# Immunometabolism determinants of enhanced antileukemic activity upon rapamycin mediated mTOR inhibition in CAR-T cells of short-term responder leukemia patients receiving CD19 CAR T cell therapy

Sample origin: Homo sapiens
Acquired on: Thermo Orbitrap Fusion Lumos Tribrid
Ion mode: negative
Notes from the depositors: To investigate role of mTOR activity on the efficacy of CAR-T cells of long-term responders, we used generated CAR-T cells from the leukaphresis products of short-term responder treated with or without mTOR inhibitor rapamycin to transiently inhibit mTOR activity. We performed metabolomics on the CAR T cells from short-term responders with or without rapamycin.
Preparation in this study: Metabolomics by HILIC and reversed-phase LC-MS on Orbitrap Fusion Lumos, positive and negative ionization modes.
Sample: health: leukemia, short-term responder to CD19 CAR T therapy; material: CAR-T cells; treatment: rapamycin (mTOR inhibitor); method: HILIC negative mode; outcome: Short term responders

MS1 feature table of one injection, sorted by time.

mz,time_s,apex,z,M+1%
278.9333,438,8.4e4,-,-
231.9785,438,6.2e4,-,-
288.0186,438,4.2e4,-,-
223.9543,439,2.8e5,-,-
225.9512,439,1.7e5,-,-
217.9604,439,1.2e5,-,-
227.9500,439,1.1e5,-,-
219.9559,439,5.7e4,-,-
280.9321,439,5.3e4,-,-
274.9735,439,4.4e4,-,-
206.9389,439,5.5e4,-,-
218.9221,440,4.6e4,-,-
236.9713,440,3.5e5,-,-
244.9653,440,2.7e5,-,-
201.0255,440,2.4e5,-,-
267.9343,440,6.5e4,-,-
87.0113,440,6.4e4,-,-
216.9251,440,5.1e4,-,-
232.9755,441,8.0e4,-,-
174.8286,441,4.9e4,-,-
112.9899,442,7.1e4,-,-
87.0111,442,5.9e4,-,-
220.9960,442,4.5e4,-,-
175.9812,442,4.5e4,-,-
240.0362,442,2.6e5,1,13
243.9681,442,7.4e4,-,-
112.9895,442,5.8e4,-,-
238.9689,443,5.7e4,-,-
291.0333,444,1.3e5,-,-
160.9375,445,4.5e4,-,-
222.8742,445,4.2e4,-,-
290.1398,445,4.2e4,-,-
239.9702,445,1.1e5,-,-
237.9503,445,7.3e4,-,-
202.0264,445,6.9e4,-,-
235.9793,445,6.4e4,-,-
201.8478,445,5.8e4,-,-
192.9586,446,6.6e4,-,-
299.0062,446,5.4e4,-,-
170.8332,446,1.9e5,-,-
219.9776,446,1.4e5,-,-
199.8499,446,1.3e5,-,-
172.8305,446,1.1e5,-,-
224.8712,446,4.2e4,-,-
168.8362,447,1.4e5,-,-
243.8993,447,1.7e5,-,-
118.9182,447,4.7e4,-,-
197.8522,448,2.5e5,-,-
143.9914,448,1.1e5,-,-
236.0777,448,6.1e4,-,-
116.9343,448,9.0e4,-,-
146.9660,449,4.0e5,-,-
245.8948,449,7.4e4,-,-
195.8552,450,2.0e5,-,-
161.9136,450,1.1e5,-,-
241.9682,451,4.2e4,-,-
226.9785,452,5.3e4,-,-
298.0417,452,4.5e4,-,-
124.9840,454,1.0e5,-,-
757.5514,454,5.7e4,-,-
225.9266,455,6.0e4,-,-
116.9344,456,8.4e4,-,-
119.9470,456,6.2e4,-,-
723.4988,456,6.0e4,-,-
118.9268,456,4.6e4,-,-
112.9895,458,6.0e4,-,-
498.2902,458,4.7e4,-,-
116.9343,458,8.3e4,-,-
239.0400,459,6.0e4,-,-
114.0309,459,1.6e5,-,-
220.0323,459,5.4e4,-,-
97.0044,460,1.3e5,-,-
242.0144,460,4.2e4,-,-
158.0401,461,7.6e4,-,-
116.9344,463,8.2e4,-,-
112.9899,463,5.2e4,-,-
313.9311,464,5.5e4,-,-
272.8833,464,4.4e4,-,-
96.9601,464,4.4e4,-,-
194.9059,466,7.5e4,-,-
210.9314,467,6.6e4,-,-
118.9266,467,4.3e4,-,-
169.8340,467,4.3e4,-,-
112.9913,468,5.1e4,-,-
97.0407,469,6.6e4,-,-
208.9346,470,1.2e5,-,-
163.0594,470,4.3e4,-,-
235.9536,472,1.3e5,-,-
118.9268,472,4.3e4,-,-
528.2737,476,8.4e4,1,26
207.0856,479,2.0e5,1,13
764.6018,479,9.0e4,1,25
190.0370,481,6.4e4,-,-
151.0262,482,2.9e5,1,5
789.6140,482,8.0e4,1,48
83.0251,482,1.2e5,-,-
193.0700,482,1.0e5,-,-
687.5451,484,1.8e5,1,41
764.5564,484,1.7e5,1,45
737.5377,484,1.1e5,1,47
273.9786,484,1.1e5,-,-
202.1084,484,5.1e4,-,-
759.5664,485,8.1e4,1,47
747.5665,485,6.4e4,1,52
733.5510,486,1.1e5,1,39
122.9758,486,3.3e5,-,-
425.1238,486,4.9e4,-,-
243.8993,488,6.9e4,-,-
124.9841,488,4.9e4,-,-
195.8552,490,1.1e5,-,-
119.9470,490,7.3e4,-,-
116.9343,490,7.2e4,-,-
146.9660,491,3.1e5,-,-
219.9775,491,7.8e4,-,-
492.3466,491,4.4e4,-,-
199.8499,492,6.6e4,-,-
225.9266,492,4.7e4,-,-
197.8522,493,1.3e5,-,-
299.0062,493,4.6e4,-,-
336.8987,493,4.5e4,-,-
209.9690,495,5.8e4,-,-
286.9509,495,4.1e4,-,-
79.9573,496,1.2e5,-,-
582.3785,497,2.3e5,1,30
585.3528,497,6.7e4,-,-
508.3410,497,6.2e4,-,-
273.0534,497,6.4e4,-,-
580.3627,498,4.7e4,-,-
248.0801,499,5.9e4,2,34
497.1678,499,8.3e4,1,27
464.3148,499,4.7e4,-,-
554.3469,500,1.7e5,1,30
480.3099,500,7.2e4,1,22
116.9340,500,6.4e4,-,-
557.3213,500,4.5e4,-,-
151.0612,500,1.4e5,-,-
127.0013,500,5.1e4,-,-
166.0179,501,2.4e5,1,8
234.9209,501,4.4e4,-,-
196.9943,502,1.8e5,-,-
118.9269,502,6.8e4,-,-
262.0867,503,9.8e4,-,-
235.0758,503,4.4e4,-,-
198.9903,503,4.4e4,-,-
500.2790,503,4.3e4,-,-
286.9120,503,1.2e5,-,-
154.9474,503,1.0e5,-,-
237.9498,503,9.7e4,-,-
314.9300,503,7.3e4,-,-
273.8831,503,5.8e4,-,-
436.2837,503,5.0e4,-,-
254.9610,503,4.4e4,-,-
174.9539,504,9.1e4,-,-
250.9816,504,5.0e4,-,-
313.9311,504,1.9e5,-,-
96.9763,504,1.7e5,-,-
256.9611,504,6.2e4,-,-
350.8607,504,5.2e4,-,-
292.8914,504,5.0e4,-,-
232.9247,505,2.0e5,-,-
236.9530,505,1.3e5,-,-
156.9975,505,9.8e4,-,-
98.9720,505,7.4e4,-,-
288.9088,505,6.3e4,-,-
232.9790,505,6.1e4,-,-
208.9346,505,3.2e5,-,-
278.0005,505,1.2e5,-,-
216.8537,505,4.3e4,-,-
315.9276,505,4.2e4,-,-
235.9536,506,3.6e5,-,-
210.9314,506,1.6e5,-,-
173.9575,506,5.4e4,-,-
272.8832,506,2.7e5,-,-
112.9898,506,4.8e4,-,-
178.0510,507,1.3e5,-,-
255.0471,507,5.8e4,-,-
100.9336,507,1.4e5,-,-
115.9207,507,6.8e4,-,-
144.9234,507,5.2e4,-,-
287.9791,508,6.9e4,-,-
480.3100,509,7.3e4,1,28
190.0544,511,8.1e4,-,-
222.1347,511,6.0e4,-,-
290.9688,511,3.2e5,1,11
759.5195,511,2.8e5,-,-
341.9661,511,1.2e5,1,19
356.1717,511,5.6e4,-,-
271.9630,512,5.1e4,-,-
160.9356,512,3.1e5,-,-
161.9136,512,1.0e5,-,-
213.8798,512,8.3e4,-,-
192.9586,512,5.4e4,-,-
116.9343,512,4.8e4,-,-
236.9529,513,1.4e5,-,-
760.5224,513,1.4e5,1,32
245.1031,513,8.4e4,-,-
119.9470,513,8.1e4,-,-
152.0023,513,6.8e4,-,-
196.0286,513,6.0e4,-,-
330.0693,513,5.3e4,-,-
